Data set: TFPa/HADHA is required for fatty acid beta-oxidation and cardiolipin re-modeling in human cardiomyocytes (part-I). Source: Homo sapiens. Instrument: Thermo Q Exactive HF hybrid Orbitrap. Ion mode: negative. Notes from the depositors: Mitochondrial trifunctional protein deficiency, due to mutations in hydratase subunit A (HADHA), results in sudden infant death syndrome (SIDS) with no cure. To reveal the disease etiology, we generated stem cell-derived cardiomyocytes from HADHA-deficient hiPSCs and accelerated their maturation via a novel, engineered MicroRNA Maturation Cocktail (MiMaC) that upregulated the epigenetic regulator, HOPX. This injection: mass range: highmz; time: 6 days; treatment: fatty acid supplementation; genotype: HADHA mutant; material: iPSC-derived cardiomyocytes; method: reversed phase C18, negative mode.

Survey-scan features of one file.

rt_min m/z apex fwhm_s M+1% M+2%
4.99 1450.025 3.5e4 4 - -
4.99 1396.072 3.2e4 3 - -
4.99 1452.039 2.6e4 3 - -
4.99 1949.421 2.5e4 3 - -
4.99 1960.916 2.4e4 3 224 -
4.99 1469.108 2.2e4 2 - -
4.99 1273.875 1.6e4 3 - -
4.99 1470.081 1.6e4 2 - -
5.00 1521.092 9.4e4 4 - -
5.00 1694.157 4.3e4 3 100 65
5.00 1362.936 4.0e4 5 - -
5.00 1708.174 3.9e4 3 - -
5.00 1677.196 1.9e4 3 54 -
5.00 1670.096 1.8e4 2 123 -
5.00 1364.940 1.6e4 5 - -
5.01 1486.076 2.2e4 3 56 -
5.01 1675.162 1.7e4 2 - -
5.02 1520.089 9.4e4 5 - -
5.02 1615.165 5.3e4 1 - -
5.02 1709.177 3.5e4 3 61 27
5.02 1673.161 2.3e4 4 - -
5.02 1559.123 7.8e4 3 - -
5.02 1529.091 5.1e4 1 - -
5.02 1562.135 3.3e4 2 51 -
5.02 1455.030 2.4e4 3 64 -
5.02 1565.098 1.0e5 5 94 -
5.02 1617.106 5.2e4 5 - -
5.03 1485.077 5.0e4 3 - -
5.03 1466.045 3.4e4 6 54 -
5.04 1284.046 1.1e5 2 77 38
5.04 1273.020 9.9e4 2 80 44
5.04 1253.814 7.0e4 3 83 35
5.04 1484.071 6.0e4 3 - -
5.04 1567.106 5.6e4 5 - -
5.04 1655.118 4.1e4 4 112 -
5.04 1592.108 4.0e4 3 89 -
5.04 1439.016 3.8e4 4 87 44
5.04 1454.022 3.0e4 3 - -
5.04 1600.050 2.7e4 2 115 -
5.04 1297.040 2.4e4 2 99 65
5.04 1591.074 2.0e4 2 - -
5.04 1479.056 1.7e4 3 - -
5.04 1592.006 1.6e4 2 - -
5.04 1602.072 7.0e4 3 80 -
5.04 1503.021 4.0e4 2 - -
5.04 1529.055 2.9e4 3 - -
5.05 1628.087 2.1e4 1 109 -
5.06 1559.066 4.6e4 1 - -
5.06 1502.016 4.3e4 2 - -
5.06 1534.024 3.8e4 1 102 -
5.06 1528.044 3.3e4 2 - -
5.06 1526.046 2.5e4 1 - -
5.06 1560.043 1.6e4 1 - -
5.06 1462.027 8.5e4 3 110 61
5.06 1472.072 8.4e4 3 88 44
5.06 1494.028 4.3e4 2 104 -
5.06 1511.101 3.2e4 3 - -
5.06 1613.088 3.2e4 1 95 55
5.06 1654.106 2.5e4 3 - -
5.06 1456.067 1.9e4 2 - -
5.06 1256.013 1.9e4 3 54 -
5.06 1430.025 3.0e4 2 96 58
5.06 1619.116 3.0e4 10 - -
5.06 1638.099 1.5e4 1 - -
5.07 1593.131 3.2e4 2 - -
5.08 1255.009 2.0e4 3 - -
5.08 1934.911 1.7e4 2 - -
5.09 1569.114 8.2e4 5 - -
5.09 1585.136 7.1e4 4 - -
5.09 1676.155 6.0e4 3 98 49
5.09 1501.092 4.5e4 4 34 13
5.09 1668.145 2.7e4 4 93 76
5.09 1493.079 2.5e4 4 - -
5.09 1520.051 2.4e4 2 - -
5.09 1659.150 2.4e4 3 - -
5.09 1664.141 2.0e4 4 91 84
5.09 1305.804 1.7e4 4 - -
5.09 1484.097 1.6e4 1 - -
5.09 1460.075 1.6e4 3 77 -
5.09 1662.118 1.5e4 1 - -
5.09 1691.170 4.5e4 2 64 40
5.10 1560.632 4.9e4 2 152 -
5.10 1683.175 3.5e4 4 76 -
5.10 1521.043 2.6e4 2 - -
5.10 1679.125 2.5e4 7 110 -
5.10 1672.143 1.5e4 2 - -
5.10 1603.126 1.1e5 5 - -
5.10 1489.048 7.8e4 3 - -
5.10 1694.160 6.7e4 3 109 57
5.10 1674.172 4.8e4 3 - -
5.10 1708.179 4.6e4 3 100 73
5.10 1456.046 4.1e4 3 126 -
5.10 1657.148 3.9e4 5 99 -
5.10 1690.169 3.8e4 3 - -
5.10 1569.637 3.7e4 2 55 18
5.10 1639.123 3.1e4 3 63 -
5.10 1961.925 3.1e4 2 65 28
5.10 1961.424 3.0e4 2 102 36
5.10 1573.639 2.4e4 3 82 -
5.10 1966.429 2.3e4 3 58 -
5.10 1940.415 2.0e4 2 - -
5.10 1671.111 2.0e4 4 - -
5.10 1951.917 2.0e4 2 208 -
5.10 1660.173 1.9e4 2 - -
5.10 1964.921 1.7e4 2 160 -
5.10 1328.053 1.7e4 2 82 -
5.10 1551.627 1.6e4 2 81 -
5.10 1582.643 1.5e4 2 59 -
5.10 1249.020 1.5e4 2 - -
5.11 1354.931 2.0e4 3 74 30
5.11 1354.066 1.8e4 2 94 47
5.11 1564.634 1.7e4 2 52 -
5.11 1529.122 1.6e4 2 - -
5.11 1673.162 6.1e4 3 - -
5.11 1965.425 3.8e4 2 - -
5.11 1644.114 3.7e4 4 94 -
5.11 1682.167 3.2e4 6 - -
5.11 1296.045 2.9e4 3 73 32
5.11 1894.291 2.6e4 3 85 71
5.11 1545.118 2.5e4 7 - -
5.11 1387.062 2.4e4 3 94 46
5.11 1239.842 2.0e4 2 65 38
5.11 1441.010 1.8e4 1 48 38
5.11 1685.160 1.8e4 3 - -
5.11 1663.119 1.6e4 4 - -
5.11 1385.932 1.6e4 2 - -
5.12 1630.145 8.5e4 6 - -
5.12 1486.087 8.3e4 2 84 -
5.12 1518.089 6.7e4 3 78 45
5.12 1562.077 6.7e4 5 102 -
5.12 1322.061 3.8e4 2 72 36
5.12 1567.125 3.1e4 3 - -
5.12 1675.176 2.6e4 4 - -
5.12 1711.164 2.2e4 7 - -
5.12 1716.185 2.0e4 5 - -
5.12 1353.926 1.8e4 2 - -
5.12 1264.865 1.6e4 3 82 -
5.12 1277.810 8.0e4 4 71 -
5.12 1536.117 4.0e4 5 - -
5.12 1415.012 1.8e4 3 100 42
5.12 1460.102 1.5e4 2 - -
5.12 1592.083 3.3e4 2 95 -
5.12 1536.036 2.3e4 2 - -
5.13 1505.038 4.3e4 3 - -
5.13 1681.159 3.0e4 7 - -
5.13 1459.095 2.5e4 3 - -
5.13 1717.190 2.1e4 5 - -
5.13 1792.232 1.9e4 2 105 -
5.13 1552.048 3.3e4 2 139 -
5.13 1456.067 2.4e4 2 - -
5.13 1618.108 2.4e4 1 - -
5.13 1588.106 3.1e4 1 - -
5.14 1554.071 7.4e4 4 - -
5.14 1631.139 6.8e4 6 77 55
5.14 1642.190 5.3e4 3 91 47
5.14 1504.035 4.9e4 2 - -
5.14 1615.111 3.6e4 2 - -
5.14 1702.167 3.0e4 6 - -
5.14 1529.030 1.8e4 2 - -
5.14 1705.154 1.5e4 2 - -
5.15 1703.168 3.1e4 5 - -
5.15 1537.114 2.1e4 5 - -
5.16 1646.174 6.6e4 3 98 88
5.16 1655.182 4.2e4 3 - -
5.16 1652.191 1.1e5 4 97 -
5.16 1660.195 9.0e4 3 101 67
5.16 1728.180 1.9e4 3 104 78
5.16 1697.129 1.9e4 3 - -
5.16 1624.159 1.0e5 7 - -
5.17 1722.181 1.7e4 3 - -
5.17 1588.138 3.2e4 2 - -
5.17 1591.113 1.8e4 2 - -
5.17 1638.183 1.2e5 4 85 45
5.17 1625.163 8.3e4 4 - -
5.17 1654.196 6.8e4 3 - -
5.17 1663.193 3.4e4 3 160 -
5.17 1641.176 2.4e4 2 - -
5.17 1678.204 6.2e4 3 110 -
5.17 1618.189 6.1e4 2 98 -
5.17 1614.165 5.0e4 2 - -
5.17 1720.181 3.1e4 4 88 -
5.17 1592.158 2.4e4 2 103 -
5.17 1670.121 2.2e4 3 - -
5.17 1692.187 2.1e4 2 80 -
5.17 1687.201 2.1e4 3 - -
5.17 1746.188 1.9e4 3 78 61
5.17 1718.186 1.8e4 6 - -
5.18 1680.185 2.8e4 1 - -
5.18 1719.184 1.7e4 5 - -
5.18 1596.170 1.1e5 2 87 -
5.18 1570.153 6.0e4 2 96 -
5.18 1704.179 3.2e4 4 106 -
5.18 1255.790 2.3e4 4 - -
5.18 1650.180 3.7e4 3 80 -
5.19 1554.147 2.1e4 1 97 -
5.19 1681.144 1.8e4 1 101 -
5.19 1584.148 1.0e5 9 - -
5.19 1509.103 8.8e4 8 - -
5.19 1530.112 6.5e4 1 - -
5.19 1568.170 5.9e4 2 86 -
5.19 1683.186 4.9e4 2 95 54
5.19 1482.088 4.7e4 3 - -
5.19 1297.836 3.5e4 3 75 32
5.19 1706.169 2.8e4 4 93 -
5.19 1544.118 2.5e4 7 - -
5.19 1725.194 2.4e4 2 101 54
5.19 1591.089 2.3e4 2 - -
5.19 1658.159 2.3e4 2 56 -
5.19 1617.086 2.2e4 5 - -
5.19 1699.187 2.0e4 2 117 81
5.19 1256.794 1.8e4 3 - -
5.19 1677.186 1.5e4 2 - -
5.19 1614.113 5.8e4 2 108 70
5.19 1577.063 2.5e4 4 - -
5.20 1535.039 5.4e4 2 115 -
5.20 1541.118 7.1e4 5 - -
5.20 1562.076 6.9e4 3 89 -
5.20 1467.093 6.5e4 1 - -
5.20 1440.087 5.5e4 4 - -
5.20 1551.013 4.9e4 2 43 -
5.20 1560.056 3.7e4 2 116 -
5.20 1510.019 3.4e4 2 115 -
5.20 1534.025 3.4e4 1 - -
5.20 1661.092 3.2e4 2 89 -
5.20 1486.024 3.2e4 2 91 -
5.20 1586.063 2.8e4 2 90 -
5.20 1620.199 2.7e4 1 - -
5.20 1576.083 2.7e4 1 - -
5.21 1276.019 9.5e4 2 79 44
5.21 1480.073 5.2e4 2 116 -
5.21 1588.087 4.9e4 2 84 -
5.21 1438.027 4.3e4 3 113 -
5.21 1543.999 5.1e4 2 104 -
5.21 1445.021 3.4e4 1 - -
5.22 1396.014 1.1e5 3 124 -
5.22 1613.171 9.9e4 3 - -
5.22 1343.816 2.9e4 4 - -
5.22 1293.866 2.5e4 2 - -
5.22 1278.812 2.1e4 4 - -
5.22 1251.794 1.9e4 4 - -
5.22 1407.952 1.8e4 2 - -
5.22 1360.938 1.7e4 3 - -
5.22 1436.097 1.6e4 2 100 -
5.22 1520.127 5.7e4 3 - -
5.22 1222.829 5.3e4 4 - -
5.22 1399.014 4.4e4 4 46 -
5.22 1372.062 3.8e4 3 - -
5.22 1294.869 3.6e4 2 - -
5.22 1448.212 3.4e4 2 - -
5.22 1558.205 3.2e4 1 - -
5.22 1446.308 3.1e4 3 244 -
5.22 1443.091 3.1e4 4 55 -
5.22 1431.023 2.8e4 3 - -
5.22 1486.140 2.4e4 4 - -
5.22 1426.032 2.0e4 4 - -
5.22 1338.919 1.9e4 1 - -
5.22 1216.784 1.5e4 4 - -
5.23 1716.683 2.2e4 2 - -
5.23 1614.178 4.0e4 2 - -
5.23 1646.195 3.6e4 2 97 -
5.23 1546.000 2.4e4 3 - -
5.23 1626.944 2.4e4 3 - -
5.23 1308.834 1.8e4 2 - -
5.23 1261.027 1.7e4 3 - -
5.23 1290.824 1.6e4 3 - -
5.23 1250.791 1.5e4 3 - -
5.23 1579.976 1.5e4 2 - -
5.23 1985.329 1.2e5 3 125 82
5.23 1398.009 9.5e4 4 - -
5.23 1446.246 9.4e4 3 89 46
5.23 1441.089 8.9e4 4 93 -
5.23 1445.819 8.6e4 2 89 -
5.23 1471.125 7.6e4 3 - -
5.23 1335.913 6.6e4 3 84 68
5.23 1221.828 6.0e4 4 - -
5.23 1522.090 5.2e4 2 - -
5.23 1521.111 5.0e4 1 - -
5.23 1246.859 4.9e4 4 - -
5.23 1719.222 4.0e4 1 135 -
5.23 1557.195 3.8e4 2 - -
5.23 1223.831 3.2e4 3 - -
5.23 1504.154 2.7e4 1 - -
5.23 1344.818 2.3e4 2 - -
5.23 1724.773 2.2e4 2 - -
5.23 1295.870 2.2e4 2 - -
5.24 1584.223 1.0e5 2 - -
5.24 1485.141 4.9e4 3 - -
5.24 1959.319 3.4e4 3 127 87
5.24 1292.051 2.9e4 2 - -
5.24 1247.032 2.8e4 3 - -
5.24 1446.762 2.5e4 3 - -
5.24 1732.227 2.4e4 2 158 -
5.24 1391.516 2.2e4 2 - -
5.24 1723.261 2.9e4 3 152 -
5.24 1460.052 2.0e4 2 109 -
5.24 1234.796 1.9e4 4 - -
5.24 1736.769 1.9e4 3 - -
5.24 1627.953 1.9e4 3 - -
5.25 1992.413 4.9e4 3 151 99
5.25 1730.711 1.8e4 2 - -
5.25 1245.025 1.2e5 2 77 -
5.25 1506.193 1.2e5 3 94 -
5.25 1583.220 1.1e5 3 - -
5.25 1484.143 9.4e4 4 - -
5.25 1585.215 8.4e4 3 - -
5.25 1472.268 6.9e4 3 - -
5.25 1601.218 6.6e4 4 - -
5.25 1466.092 6.4e4 2 - -
5.25 1293.058 2.8e4 2 - -
5.25 1547.174 1.9e4 2 - -
5.25 1745.738 1.8e4 2 - -
5.26 1732.732 4.7e4 2 84 -
5.26 1763.261 2.1e4 2 - -
5.26 1966.391 2.0e4 3 132 90
5.26 1763.758 1.9e4 2 - -
5.26 1736.270 1.9e4 2 - -
5.27 1471.829 4.3e4 2 - -
5.27 1487.063 2.4e4 3 - -
5.27 1635.171 1.9e4 2 - -
5.27 1599.212 1.1e5 3 89 -
5.27 1586.199 4.5e4 2 - -
5.27 1271.041 1.2e5 3 88 -
5.27 1395.066 1.1e5 5 108 59
5.27 1467.109 8.4e4 4 - -
5.27 1497.141 8.3e4 2 - -
5.27 1422.030 7.1e4 6 - -
5.27 1247.851 6.9e4 7 72 40
5.27 1498.290 6.5e4 3 91 -
5.27 1638.184 6.1e4 3 87 54
5.27 1494.125 6.0e4 3 - -
5.27 1361.928 5.8e4 6 - -
5.27 1567.107 5.2e4 3 - -
5.27 1363.933 4.4e4 4 - -
5.27 1568.133 4.1e4 3 90 -
5.27 1547.110 3.3e4 3 - -
5.27 1320.885 2.7e4 4 - -
5.27 1430.115 2.0e4 3 - -
5.27 1452.046 1.9e4 3 - -
5.28 1652.179 9.3e4 3 70 39
5.28 1614.099 8.2e4 3 67 -
5.28 1505.146 8.0e4 3 - -
5.28 1497.839 6.9e4 3 97 -
5.28 1523.079 4.5e4 4 - -
5.28 1650.166 4.5e4 6 118 -
5.28 1528.095 4.1e4 1 - -
5.28 1272.870 3.6e4 4 - -
5.28 1318.066 2.8e4 2 - -
5.28 1209.738 2.3e4 2 - -
5.28 1274.870 2.2e4 4 - -
5.28 1556.108 2.1e4 2 69 -
5.28 1634.167 1.9e4 3 - -
5.28 1512.160 1.9e4 2 - -
5.28 1596.025 1.8e4 3 88 47
5.29 1996.377 1.5e4 1 70 -
5.30 1511.166 6.5e4 2 - -
5.30 1273.872 4.1e4 6 - -
5.30 1617.124 3.6e4 4 - -
5.30 1583.116 2.7e4 3 - -
5.30 1344.909 1.7e4 3 - -
5.30 1274.053 1.6e4 3 - -
5.30 1683.167 1.5e4 2 - -
5.30 1321.886 1.5e4 4 47 -
5.30 1499.247 4.6e4 3 - -
5.30 1546.078 3.9e4 2 52 -
5.30 1612.095 2.9e4 3 128 -
5.30 1970.362 1.6e4 2 - -
5.31 1552.105 4.1e4 3 50 -
5.31 1563.142 1.1e5 4 - -
5.31 1618.137 2.8e4 3 - -
5.31 1580.157 2.2e4 3 - -
5.31 1658.164 1.5e4 1 70 -
5.32 1566.099 1.1e5 6 - -
5.32 1279.997 1.7e4 2 - -
5.32 1886.418 1.5e4 2 - -
5.32 1362.936 6.0e4 6 - -
5.32 1537.165 4.3e4 3 - -
5.32 1319.885 2.6e4 5 - -
5.32 1387.955 2.5e4 4 - -
5.32 1364.937 1.8e4 2 - -
5.32 1640.084 1.6e4 2 107 -
5.33 1584.135 8.4e4 5 104 -
5.33 1551.089 7.8e4 2 - -
5.33 1610.148 7.1e4 3 - -
5.33 1597.121 5.3e4 3 - -
5.33 1531.129 4.9e4 3 - -
5.33 1482.312 3.1e4 2 100 49
5.33 1572.122 2.9e4 2 92 -
5.33 1544.091 2.8e4 3 111 -
5.33 1888.913 2.6e4 2 - -
5.33 1374.091 2.5e4 1 55 -
5.33 1684.158 2.4e4 3 59 -
5.33 1379.991 2.2e4 5 - -
5.33 1483.266 2.1e4 2 - -
5.33 1406.060 1.9e4 2 - -
5.33 1300.059 1.7e4 1 78 -
5.33 1287.832 1.7e4 5 105 -
5.33 1437.082 1.6e4 1 - -
5.33 1608.139 1.1e5 3 - -
5.33 1886.911 2.8e4 3 142 -
5.33 1519.125 2.2e4 2 60 -
